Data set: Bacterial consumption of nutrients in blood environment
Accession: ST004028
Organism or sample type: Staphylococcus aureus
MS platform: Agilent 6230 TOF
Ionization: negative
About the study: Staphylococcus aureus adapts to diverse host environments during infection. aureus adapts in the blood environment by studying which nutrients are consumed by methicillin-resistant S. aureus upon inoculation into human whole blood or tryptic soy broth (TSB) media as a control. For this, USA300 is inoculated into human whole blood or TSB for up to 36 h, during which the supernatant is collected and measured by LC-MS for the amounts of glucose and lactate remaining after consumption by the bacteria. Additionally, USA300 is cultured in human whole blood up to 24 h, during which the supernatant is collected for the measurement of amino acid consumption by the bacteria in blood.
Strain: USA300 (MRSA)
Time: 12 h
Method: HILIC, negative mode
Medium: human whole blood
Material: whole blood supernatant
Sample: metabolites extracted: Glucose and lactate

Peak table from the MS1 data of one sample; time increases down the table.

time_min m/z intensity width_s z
3.75 451.128 6.1e3 14 -
3.77 220.954 1.2e4 11 -
3.77 193.938 6.8e3 94 -
3.79 241.940 3.0e4 53 1
3.79 303.922 2.0e4 80 -
3.79 278.902 1.7e4 72 -
3.79 225.059 1.6e4 16 -
3.79 170.832 1.1e4 58 -
3.79 156.923 1.1e4 80 -
3.79 270.919 1.1e4 11 -
3.79 476.277 1.0e4 14 -
3.79 299.925 6.7e3 14 -
3.79 138.884 5.8e3 12 -
3.80 321.914 1.7e4 54 -
3.80 296.893 1.7e4 60 -
3.80 236.923 1.1e4 11 -
3.80 111.866 1.1e4 6 -
3.80 181.947 7.4e3 28 -
3.80 690.093 7.4e3 18 -
3.82 243.048 8.9e3 13 -
3.82 452.278 8.7e3 12 -
3.82 628.094 6.3e3 18 -
3.82 209.936 6.2e3 30 -
3.82 338.899 6.1e3 6 -
3.84 296.975 7.7e3 24 -
3.84 379.158 6.2e3 15 -
3.85 293.907 2.4e4 33 -
3.85 238.925 2.0e4 63 -
3.85 356.892 1.1e4 33 -
3.85 302.924 7.3e3 15 -
3.85 369.125 7.1e3 6 -
3.87 301.925 3.1e4 73 -
3.87 198.927 1.7e4 58 -
3.89 370.901 2.5e4 23 -
3.89 320.916 1.1e4 57 -
3.89 309.991 1.1e4 57 -
3.89 318.919 9.0e3 48 -
3.89 171.005 7.1e3 38 -
3.89 285.935 6.0e3 75 -
3.90 372.898 2.2e4 44 1
3.90 258.916 1.7e4 75 -
3.90 164.956 1.6e4 107 -
3.90 295.901 1.2e4 32 -
3.90 270.925 9.9e3 9 -
3.90 94.924 9.7e3 97 -
3.90 277.907 8.7e3 48 -
3.90 219.051 5.8e3 23 -
3.92 525.232 9.6e3 15 -
3.92 368.906 8.7e3 16 -
3.94 840.531 1.5e4 17 1
3.94 236.920 1.3e4 25 -
3.94 220.952 1.2e4 9 -
3.94 204.976 9.8e3 7 -
3.95 240.936 1.2e4 41 -
3.95 195.935 1.1e4 47 -
3.95 371.895 6.3e3 14 -
3.97 850.559 2.7e4 18 1
3.97 318.921 9.0e3 7 -
3.97 902.526 8.6e3 23 1
3.97 172.048 6.6e3 72 -
3.99 275.931 1.3e4 9 -
3.99 405.225 8.3e3 10 -
3.99 355.910 7.4e3 18 -
3.99 587.228 7.1e3 9 -
4.00 256.924 2.1e4 27 -
4.00 223.949 2.0e4 75 -
4.00 842.541 1.5e4 20 -
4.00 291.922 1.4e4 11 -
4.00 523.249 1.1e4 11 -
4.00 173.047 8.3e3 9 -
4.00 260.912 7.8e3 60 -
4.00 918.544 7.5e3 20 1
4.00 173.005 7.5e3 9 -
4.00 904.544 6.5e3 20 -
4.00 230.010 6.4e3 14 -
4.04 222.943 1.2e4 24 -
4.04 277.070 8.2e3 16 -
4.04 814.514 7.7e3 17 1
4.05 824.543 1.4e4 15 1
4.05 216.026 7.4e3 7 -
4.05 223.049 7.0e3 15 -
4.05 390.873 6.6e3 43 -
4.07 852.571 1.8e4 23 1
4.07 278.113 1.5e4 36 -
4.07 137.002 9.4e3 36 -
4.07 1037.992 7.9e3 20 -
4.07 259.039 6.9e3 18 -
4.07 910.525 5.9e3 20 -
4.07 920.557 5.9e3 22 1
4.09 378.917 1.0e4 367 -
4.09 400.907 7.8e3 53 -
4.09 189.004 7.7e3 7 -
4.09 164.835 7.5e3 55 -
4.09 162.967 7.1e3 14 -
4.09 393.101 6.3e3 15 -
4.09 239.052 6.3e3 6 -
4.10 633.324 2.2e4 32 1
4.10 160.841 2.0e4 67 -
4.10 244.014 1.4e4 22 -
4.10 843.547 1.3e4 22 1
